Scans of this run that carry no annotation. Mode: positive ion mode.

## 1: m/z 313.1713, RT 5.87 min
       MZ    height
===================
  135.115        38
  149.023        38
  183.027        38
  205.090        38
  239.085        38
  246.224        38
  264.243       100
  281.247        38
  296.263        58

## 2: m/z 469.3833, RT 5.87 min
       MZ    height
===================
  132.139        13
  460.850        18
  469.382        96
  469.388       100

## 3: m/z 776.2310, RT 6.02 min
       MZ    height
===================
  741.199        21
  758.540        14
  776.231        93
  776.238       100

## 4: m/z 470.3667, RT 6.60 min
       MZ    height
===================
   59.069         3
  118.120         3
  425.386         3
  426.193         3
  426.829         3
  426.949         3
  426.984         3
  427.077         3
  429.191         3
  435.369         3
  435.422         3
  452.861         3
  453.081         3
  470.364       100
  470.373        94

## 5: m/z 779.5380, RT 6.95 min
       MZ    height
===================
  557.910         5
  628.992         5
  655.115         5
  673.754         5
  675.199         5
  675.912         5
  676.007         5
  691.862         5
  692.030         5
  718.046         5
  718.867         5
  719.754         5
  779.533       100
  779.541        73

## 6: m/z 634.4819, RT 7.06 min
       MZ    height
===================
   59.061         6
  149.012         6
  184.088         6
  404.792         6
  505.247         6
  509.024         6
  528.931         6
  544.956         6
  546.818         6
  574.158         6
  574.930         6
  590.135         6
  590.870         6
  634.488       100

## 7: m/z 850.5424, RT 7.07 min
       MZ    height
===================
  573.471        42
  573.478        49
  573.488        49
  573.498        42
  833.520        70
  850.534        79
  850.546       100
  850.555        93

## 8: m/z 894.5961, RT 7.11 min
       MZ    height
===================
  184.069         3
  790.974         3
  806.925         3
  807.133         3
  810.770         3
  834.696         3
  894.588       100
  894.601        57

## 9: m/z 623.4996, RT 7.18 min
       MZ    height
===================
   61.071         6
  579.844        11
  621.576        11
  623.490       100
  623.501        94

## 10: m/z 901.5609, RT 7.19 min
       MZ    height
===================
  623.497        22
  624.486        33
  624.503        33
  624.514        61
  884.522        28
  884.534        33
  884.543        45
  901.567       100

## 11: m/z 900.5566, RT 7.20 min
       MZ    height
===================
  623.490        29
  623.497        41
  623.504        53
  623.515        29
  883.501        21
  883.530        45
  883.543        37
  883.555        31
  900.553       100
  900.561        89
  900.570        53

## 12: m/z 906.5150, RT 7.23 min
       MZ    height
===================
  906.452        10
  906.469        21
  906.478        21
  906.486        32
  906.495        63
  906.503        84
  906.520        63
  906.529       100
  906.550        27
  906.665        10
  906.677        21
  906.690        16
  906.711        21
  906.729        26
  906.809         5
  906.882         5
  906.937         5

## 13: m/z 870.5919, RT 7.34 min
       MZ    height
===================
  184.069         4
  593.500         4
  757.954         4
  762.910         4
  766.501         4
  766.826         4
  783.548         4
  808.361         4
  870.582        66
  870.594       100

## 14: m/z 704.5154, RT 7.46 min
       MZ    height
===================
  133.083         4
  155.103         4
  582.790         4
  582.875         4
  599.651         4
  602.134         4
  622.668         4
  622.953         4
  628.768         4
  642.464         4
  642.726         4
  704.510       100
  704.517        83
  704.525        78

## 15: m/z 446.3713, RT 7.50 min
       MZ    height
===================
   59.060         5
  428.368        10
  430.087        10
  446.365       100
  446.371        50

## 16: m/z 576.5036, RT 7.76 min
       MZ    height
===================
  110.105         5
  513.872         5
  514.936         5
  516.817         5
  516.923         5
  524.331         5
  531.398         5
  532.160         5
  532.891         5
  532.992         5
  576.498       100
  576.504        77
  576.511        86

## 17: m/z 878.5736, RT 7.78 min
       MZ    height
===================
  601.483        19
  601.500        32
  601.514        47
  601.521        42
  601.535        28
  861.540        37
  861.548        56
  861.564        28
  878.568        82
  878.581       100

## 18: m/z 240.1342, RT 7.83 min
       MZ    height
===================
   85.038        16
  127.085        50
  127.088        33
  137.133        16
  180.971        25
  180.981        41
  198.124        25
  240.135       100

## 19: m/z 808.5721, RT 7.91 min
       MZ    height
===================
  184.065         4
  704.968         4
  707.404         4
  717.144         4
  720.910         4
  723.545         4
  738.320         4
  808.567       100
  808.579        78

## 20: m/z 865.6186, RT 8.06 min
       MZ    height
===================
  807.540        18
  807.548        28
  807.556        28
  807.568        46
  807.576        43
  807.588        28
  807.600        18
  865.614       100
  865.626        67

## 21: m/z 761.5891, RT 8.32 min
       MZ    height
===================
  570.559        17
  572.539        53
  572.549        81
  572.566        60
  744.545        24
  744.561        42
  744.568        34
  744.580        34
  756.541        24
  761.589       100
  761.597        60

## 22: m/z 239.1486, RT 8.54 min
       MZ    height
===================
   89.057        10
   89.059        16
  133.087        21
  133.101        10
  155.044        10
  170.084        10
  195.120        10
  197.087        10
  197.095        16
  197.109        10
  221.124         5
  221.139         5
  221.183         5
  221.198         5
  222.153        10
  239.151       100

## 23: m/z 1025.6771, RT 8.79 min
       MZ    height
===================
  503.505         5
  521.518        10
  539.511        10
 1007.655        10
 1025.675       100
 1025.688        73

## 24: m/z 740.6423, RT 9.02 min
       MZ    height
===================
  732.531        21
  732.546        32
  732.558        28
  740.637       100
  740.645        88
  740.653        76

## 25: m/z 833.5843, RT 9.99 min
       MZ    height
===================
  746.594         7
  766.569        13
  775.617         7
  833.579       100
  833.591        79

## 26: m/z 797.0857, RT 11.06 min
       MZ    height
===================
  760.565        24
  760.589        28
  761.590        28
  782.574        38
  783.574        28
  797.079       100
  797.091        81

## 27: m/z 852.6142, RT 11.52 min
       MZ    height
===================
  787.596        39
  787.612        16
  787.620        24
  787.628        20
  794.575        20
  794.590        20
  852.609        76
  852.617       100
  852.626        68

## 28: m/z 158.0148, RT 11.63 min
       MZ    height
===================
   54.986         6
   54.996         6
   98.973        56
   98.977       100
   98.984        22
   99.889         3
  116.950         6
  126.971         6
  158.013        94

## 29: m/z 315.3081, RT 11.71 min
       MZ    height
===================
   57.073         2
  111.117         4
  192.185         4
  247.244         4
  248.238         8
  248.244         8
  266.248        12
  298.276        20
  298.281        35
  298.291        18
  315.311       100

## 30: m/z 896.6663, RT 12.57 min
       MZ    height
===================
  836.053        10
  838.596        35
  838.604        55
  838.616        45
  838.633       100
  838.649        40
  838.666        25
  839.627        15
  896.661        60
  896.673        70

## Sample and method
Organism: Homo sapiens
Preparation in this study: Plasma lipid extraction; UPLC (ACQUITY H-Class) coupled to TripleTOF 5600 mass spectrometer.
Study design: Plasma lipidomics of women with cervical intraepithelial neoplasia grades 1 and 2/3, cervical cancer, and healthy controls. The study asks how plasma lipids change along progression from normal to precancer to cancer.
Sample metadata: clinical group: cervical cancer; material: plasma
Dataset: Comparable plasma lipid changes in patients with high-grade cervical intraepithelial neoplasia and patients with cervical cancer
